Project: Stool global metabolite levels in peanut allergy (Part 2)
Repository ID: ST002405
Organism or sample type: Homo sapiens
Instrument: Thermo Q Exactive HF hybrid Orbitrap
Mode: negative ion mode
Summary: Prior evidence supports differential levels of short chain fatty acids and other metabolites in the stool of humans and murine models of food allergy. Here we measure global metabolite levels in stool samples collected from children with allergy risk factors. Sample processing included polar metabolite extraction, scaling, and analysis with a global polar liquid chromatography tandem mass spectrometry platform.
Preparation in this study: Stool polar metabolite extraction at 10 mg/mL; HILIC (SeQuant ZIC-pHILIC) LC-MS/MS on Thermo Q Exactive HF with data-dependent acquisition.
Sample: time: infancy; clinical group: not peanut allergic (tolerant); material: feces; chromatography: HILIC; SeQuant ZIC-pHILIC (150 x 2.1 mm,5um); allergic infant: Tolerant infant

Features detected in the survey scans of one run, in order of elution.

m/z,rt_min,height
128.035,15.93,3.2e4
94.992,15.95,4.0e4
116.071,15.97,1.4e5
105.935,16.03,4.7e4
89.008,16.06,4.4e4
128.035,16.10,2.8e4
307.151,16.12,3.2e4
102.055,16.12,2.9e4
89.038,16.15,4.7e4
115.039,16.15,4.0e4
98.024,16.15,3.7e4
96.976,16.17,4.2e4
129.055,16.21,3.9e4
98.966,16.23,3.2e4
116.928,16.25,4.6e4
101.023,16.27,4.6e4
129.019,16.30,7.0e4
173.009,16.32,8.0e4
91.039,16.32,7.6e4
89.038,16.36,4.5e4
105.935,16.38,4.7e4
129.055,16.38,3.9e4
94.996,16.38,3.7e4
98.024,16.38,3.1e4
94.992,16.38,2.8e4
281.108,16.40,3.4e4
89.008,16.45,4.5e4
94.963,16.45,4.0e4
151.039,16.45,3.7e4
115.039,16.47,3.4e4
272.041,16.47,3.3e4
98.966,16.47,2.8e4
101.023,16.49,5.0e4
94.997,16.53,3.4e4
96.976,16.55,3.9e4
369.127,16.55,3.5e4
89.008,16.58,4.8e4
89.038,16.62,4.1e4
129.055,16.64,4.1e4
143.071,16.64,4.1e4
93.018,16.66,4.4e4
94.992,16.66,4.0e4
98.024,16.70,3.2e4
93.018,16.77,3.8e4
255.901,16.77,2.8e4
91.039,16.79,9.9e4
89.039,16.79,4.7e4
94.996,16.79,3.7e4
101.023,16.79,3.4e4
128.035,16.79,3.2e4
115.039,16.84,3.0e4
143.107,16.86,2.0e5
94.963,16.86,4.0e4
101.023,16.86,3.9e4
116.071,16.88,1.3e5
91.039,16.88,7.6e4
129.091,16.88,2.9e4
94.992,16.92,3.3e4
247.912,16.92,3.2e4
105.935,16.96,4.7e4
91.039,17.01,8.3e4
115.039,17.01,3.5e4
101.023,17.05,4.6e4
93.018,17.05,3.1e4
194.905,17.07,4.3e4
89.038,17.09,4.4e4
89.008,17.09,3.7e4
94.996,17.09,3.5e4
116.928,17.11,1.0e5
527.089,17.11,4.3e4
129.055,17.13,3.8e4
136.076,17.13,3.1e4
96.976,17.16,3.8e4
116.071,17.18,1.4e5
93.018,17.20,3.3e4
151.039,17.22,3.2e4
96.976,17.29,4.7e4
95.979,17.31,9.4e4
89.039,17.31,4.9e4
94.992,17.31,4.2e4
94.996,17.31,3.7e4
128.035,17.33,2.8e4
143.071,17.36,4.2e4
209.009,17.36,3.3e4
105.935,17.46,4.4e4
101.023,17.46,3.7e4
115.039,17.51,3.1e4
128.035,17.57,2.8e4
90.027,17.59,6.8e4
96.976,17.66,4.0e4
98.024,17.66,3.2e4
96.969,17.72,1.8e5
94.963,17.72,3.5e4
128.035,17.72,2.8e4
115.039,17.75,3.3e4
129.091,17.75,2.9e4
93.018,17.79,3.5e4
89.039,17.81,4.8e4
98.024,17.81,3.4e4
89.009,17.84,4.3e4
94.996,17.84,3.7e4
90.027,17.86,8.5e4
291.895,17.88,4.3e4
96.976,17.88,4.3e4
129.055,17.90,3.6e4
91.039,17.95,9.6e4
161.045,17.95,3.4e4
74.993,17.97,1.3e5
151.040,17.97,2.8e4
115.039,17.99,3.5e4
102.055,17.99,3.4e4
235.904,17.99,2.8e4
244.166,18.06,6.2e4
89.038,18.06,5.0e4
171.125,18.06,3.0e4
300.894,18.06,2.8e4
394.851,18.08,4.9e4
301.072,18.08,4.3e4
161.045,18.08,3.0e4
129.091,18.13,3.3e4
288.887,18.15,5.3e4
311.891,18.15,2.8e4
93.018,18.21,3.2e4
96.976,18.24,3.6e4
98.024,18.24,3.2e4
89.008,18.26,5.0e4
105.935,18.26,4.7e4
128.035,18.26,3.2e4
94.992,18.28,5.7e4
328.879,18.34,6.2e4
94.996,18.36,3.5e4
117.018,18.45,9.3e4
255.901,18.45,3.2e4
400.868,18.48,4.6e4
247.912,18.48,3.2e4
344.877,18.48,2.8e4
264.147,18.50,4.1e4
94.963,18.50,4.0e4
101.023,18.50,3.9e4
91.005,18.50,2.9e4
89.008,18.52,5.1e4
96.976,18.52,4.4e4
105.935,18.54,3.4e4
93.018,18.56,3.5e4
115.039,18.56,3.0e4
98.024,18.58,3.3e4
94.963,18.63,3.9e4
102.055,18.70,2.8e4
101.023,18.81,4.0e4
129.055,18.85,4.5e4
161.045,18.85,2.8e4
94.992,18.87,6.5e4
89.038,18.92,5.0e4
93.018,18.94,4.1e4
115.039,18.98,3.1e4
89.008,19.00,5.3e4
312.902,19.00,3.0e4
96.976,19.03,4.3e4
94.963,19.03,3.8e4
93.018,19.07,3.7e4
105.935,19.09,5.3e4
101.023,19.14,4.7e4
91.005,19.14,2.8e4
89.008,19.18,5.2e4
96.976,19.21,4.2e4
89.008,19.27,5.1e4
151.039,19.27,3.4e4
229.080,19.30,8.1e4
89.038,19.30,5.3e4
230.075,19.30,4.9e4
143.071,19.30,4.7e4
291.055,19.30,3.5e4
98.024,19.30,3.3e4
115.039,19.32,3.2e4
117.018,19.34,1.0e5
94.992,19.36,7.7e4
357.027,19.36,3.9e4
128.034,19.36,3.5e4
185.090,19.38,5.4e4
129.055,19.38,4.6e4
115.039,19.38,4.0e4
251.062,19.38,3.4e4
254.981,19.40,1.1e5
91.039,19.40,9.6e4
153.112,19.40,8.2e4
89.039,19.40,5.5e4
94.996,19.40,4.0e4
91.036,19.40,3.0e4
351.010,19.40,2.9e4
74.993,19.42,1.3e5
313.186,19.42,3.6e4
75.008,19.42,3.5e4
96.976,19.44,5.2e4
121.029,19.46,1.9e5
115.076,19.46,1.5e5
101.023,19.46,5.5e4
105.935,19.46,4.7e4
93.018,19.46,4.5e4
171.138,19.49,6.4e4
143.071,19.51,4.6e4
